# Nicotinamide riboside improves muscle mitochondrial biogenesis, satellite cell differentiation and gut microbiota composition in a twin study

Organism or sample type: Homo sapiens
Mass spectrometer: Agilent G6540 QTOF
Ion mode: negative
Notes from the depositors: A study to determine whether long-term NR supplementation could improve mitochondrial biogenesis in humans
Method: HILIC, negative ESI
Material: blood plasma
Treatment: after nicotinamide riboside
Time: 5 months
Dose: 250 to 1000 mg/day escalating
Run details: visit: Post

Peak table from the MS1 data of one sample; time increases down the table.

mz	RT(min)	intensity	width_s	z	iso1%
341.001	6.44	8.3e2	12	-	-
693.010	6.44	8.0e2	7	-	-
280.990	6.44	7.8e2	6	-	-
510.995	6.44	7.7e2	31	-	-
378.994	6.45	8.6e2	36	-	-
490.991	6.45	8.4e2	7	-	-
346.995	6.45	7.7e2	21	-	-
711.989	6.47	1.1e3	9	-	-
352.991	6.47	9.1e2	13	-	-
218.990	6.47	8.9e2	17	-	-
544.990	6.47	8.6e2	6	-	-
312.995	6.47	8.0e2	6	-	-
376.994	6.47	7.8e2	6	-	-
1080.989	6.48	8.0e2	9	1	36
460.993	6.49	8.1e2	10	-	-
300.993	6.50	9.5e2	25	-	-
710.996	6.50	8.9e2	24	-	-
693.003	6.50	8.4e2	8	-	-
455.000	6.50	8.4e2	13	-	-
402.994	6.50	8.2e2	43	-	-
617.002	6.50	8.0e2	10	-	-
174.088	6.51	1.2e3	2	-	-
296.998	6.51	8.4e2	12	-	-
672.995	6.51	8.1e2	7	-	-
232.932	6.51	7.9e2	10	-	-
734.989	6.52	8.0e2	17	-	-
475.000	6.52	7.9e2	6	-	-
546.998	6.54	7.9e2	24	-	-
482.996	6.55	1.0e3	33	-	-
458.994	6.55	8.3e2	28	-	-
523.000	6.55	8.0e2	42	-	-
648.998	6.55	7.8e2	34	-	-
471.000	6.56	8.5e2	9	-	-
418.992	6.56	8.4e2	6	-	-
493.002	6.56	8.3e2	6	-	-
456.993	6.58	8.4e2	30	-	-
534.992	6.58	8.3e2	9	-	-
552.990	6.59	9.2e2	9	-	-
372.994	6.59	8.5e2	9	-	-
434.986	6.59	8.4e2	7	-	-
350.992	6.60	1.0e3	15	-	-
536.998	6.60	9.0e2	15	-	-
324.992	6.60	8.5e2	6	-	-
352.988	6.60	7.9e2	10	-	-
556.993	6.61	8.5e2	6	-	-
569.001	6.62	9.3e2	9	-	-
414.994	6.63	8.6e2	15	-	-
502.992	6.63	8.4e2	19	-	-
466.999	6.64	9.4e2	26	-	-
400.993	6.65	8.1e2	13	-	-
566.999	6.66	7.9e2	4	-	-
374.991	6.67	1.2e3	17	-	-
308.999	6.67	1.1e3	18	-	-
420.997	6.67	8.2e2	9	-	-
492.993	6.68	8.7e2	6	-	-
436.996	6.68	8.6e2	43	-	-
516.995	6.69	8.6e2	31	-	-
450.994	6.70	8.3e2	21	-	-
294.985	6.70	8.2e2	5	-	-
326.991	6.71	1.2e3	57	-	-
712.999	6.71	8.5e2	24	-	-
338.996	6.71	8.1e2	5	-	-
486.999	6.71	8.0e2	4	-	-
614.999	6.71	7.7e2	37	-	-
438.995	6.72	8.9e2	32	-	-
581.002	6.72	8.1e2	21	-	-
667.004	6.72	7.8e2	6	-	-
392.991	6.72	7.8e2	17	-	-
259.001	6.74	7.9e2	23	-	-
630.998	6.75	8.8e2	37	-	-
518.990	6.75	8.0e2	7	-	-
318.985	6.76	9.7e2	31	-	-
566.998	6.76	8.3e2	19	-	-
434.996	6.76	8.2e2	15	-	-
228.992	6.76	8.2e2	7	-	-
368.992	6.76	7.8e2	5	-	-
462.997	6.76	7.8e2	10	-	-
408.994	6.77	1.1e3	75	-	-
454.994	6.77	9.0e2	8	-	-
506.994	6.77	8.5e2	21	-	-
480.992	6.77	8.5e2	10	-	-
472.992	6.77	7.6e2	5	-	-
429.000	6.79	8.8e2	6	-	-
373.010	6.80	9.4e2	5	-	-
484.996	6.80	8.2e2	25	-	-
302.989	6.80	8.1e2	10	-	-
384.992	6.82	8.9e2	10	-	-
587.001	6.82	8.3e2	59	-	-
466.990	6.82	8.3e2	8	-	-
572.997	6.83	9.9e2	17	-	-
346.994	6.83	9.8e2	10	-	-
696.996	6.84	9.6e2	9	-	-
514.999	6.84	9.5e2	13	-	-
584.999	6.84	8.0e2	18	-	-
520.993	6.85	8.3e2	8	-	-
324.994	6.87	9.7e2	32	-	-
362.997	6.87	7.7e2	7	-	-
470.994	6.88	8.9e2	17	-	-
548.994	6.88	7.8e2	16	-	-
244.986	6.89	1.1e3	15	-	-
356.992	6.89	1.1e3	11	-	-
568.997	6.89	8.1e2	12	-	-
294.986	6.90	7.9e2	13	-	-
490.999	6.91	9.3e2	7	-	-
532.994	6.91	9.1e2	34	-	-
500.996	6.91	8.7e2	9	-	-
306.998	6.92	9.0e2	31	-	-
418.994	6.92	8.0e2	33	-	-
434.995	6.93	7.7e2	6	-	-
535.001	6.93	7.6e2	3	-	-
440.997	6.94	9.7e2	23	-	-
382.994	6.94	8.7e2	9	-	-
631.000	6.94	8.2e2	20	-	-
452.996	6.94	7.7e2	18	-	-
422.993	6.95	9.6e2	5	-	-
268.054	6.95	8.1e2	4	-	-
497.001	6.96	8.1e2	8	-	-
531.000	6.96	8.0e2	42	-	-
602.996	6.96	7.9e2	10	-	-
510.997	6.96	7.6e2	6	-	-
344.996	6.97	8.8e2	4	-	-
789.009	6.97	8.0e2	13	-	-
411.000	6.98	8.1e2	7	-	-
671.001	6.98	7.7e2	17	-	-
294.985	6.99	9.1e2	7	-	-
498.998	6.99	7.9e2	7	-	-
338.996	7.00	8.1e2	19	-	-
314.989	7.00	8.0e2	11	-	-
430.994	7.00	7.8e2	24	-	-
619.004	7.01	8.2e2	31	-	-
226.994	7.02	1.2e3	24	-	-
396.994	7.03	9.2e2	21	-	-
168.078	7.03	8.6e2	5	-	-
384.992	7.03	8.2e2	6	-	-
130.992	7.03	8.1e2	18	-	-
468.996	7.03	7.8e2	10	-	-
450.997	7.04	1.1e3	12	-	-
400.991	7.04	9.8e2	22	-	-
326.994	7.04	8.8e2	4	-	-
595.001	7.04	8.4e2	11	-	-
268.988	7.04	8.3e2	15	-	-
835.011	7.04	7.7e2	3	-	-
508.994	7.05	8.4e2	24	-	-
472.999	7.06	8.2e2	28	-	-
502.996	7.06	7.7e2	8	-	-
526.996	7.07	8.6e2	6	-	-
634.998	7.07	8.5e2	10	-	-
486.999	7.07	8.1e2	56	-	-
565.002	7.08	8.4e2	6	-	-
639.000	7.08	7.8e2	20	-	-
503.002	7.09	8.9e2	7	-	-
484.993	7.09	8.4e2	11	-	-
398.993	7.09	7.8e2	10	-	-
583.001	7.10	8.5e2	17	-	-
392.980	7.11	8.0e2	4	-	-
274.994	7.11	8.0e2	7	-	-
668.993	7.11	7.7e2	10	-	-
346.989	7.12	8.7e2	9	-	-
545.005	7.12	8.3e2	6	-	-
448.994	7.12	7.9e2	23	-	-
434.997	7.12	7.7e2	8	-	-
663.004	7.13	8.6e2	15	-	-
582.994	7.13	7.7e2	15	-	-
390.999	7.14	1.1e3	28	-	-
240.989	7.14	7.9e2	7	-	-
534.998	7.15	9.3e2	9	-	-
504.997	7.15	8.5e2	42	-	-
296.996	7.15	8.0e2	42	-	-
372.995	7.16	1.1e3	22	-	-
384.994	7.16	1.1e3	9	-	-
438.996	7.17	9.8e2	9	-	-
500.998	7.17	9.0e2	4	-	-
294.984	7.18	8.6e2	4	-	-
528.999	7.18	8.2e2	39	-	-
374.991	7.19	1.2e3	67	-	-
414.999	7.19	7.8e2	8	-	-
300.994	7.20	1.1e3	21	-	-
406.992	7.20	9.2e2	27	-	-
599.000	7.20	8.0e2	22	-	-
342.986	7.21	8.0e2	9	-	-
467.003	7.21	7.9e2	2	-	-
579.004	7.22	7.8e2	10	-	-
516.995	7.23	9.4e2	31	-	-
542.994	7.23	8.7e2	9	-	-
468.996	7.23	8.5e2	11	-	-
244.987	7.24	1.1e3	23	-	-
376.992	7.24	1.0e3	3	-	-
581.003	7.24	8.0e2	7	-	-
466.997	7.25	9.6e2	28	-	-
665.006	7.25	8.5e2	5	-	-
616.999	7.26	9.0e2	17	-	-
664.994	7.26	8.8e2	17	-	-
472.993	7.26	8.1e2	9	-	-
747.002	7.26	7.9e2	21	-	-
716.997	7.26	7.9e2	7	-	-
555.004	7.27	9.2e2	28	-	-
570.997	7.27	8.6e2	8	-	-
779.002	7.27	8.4e2	6	-	-
248.962	7.27	7.9e2	7	-	-
416.997	7.30	8.5e2	34	-	-
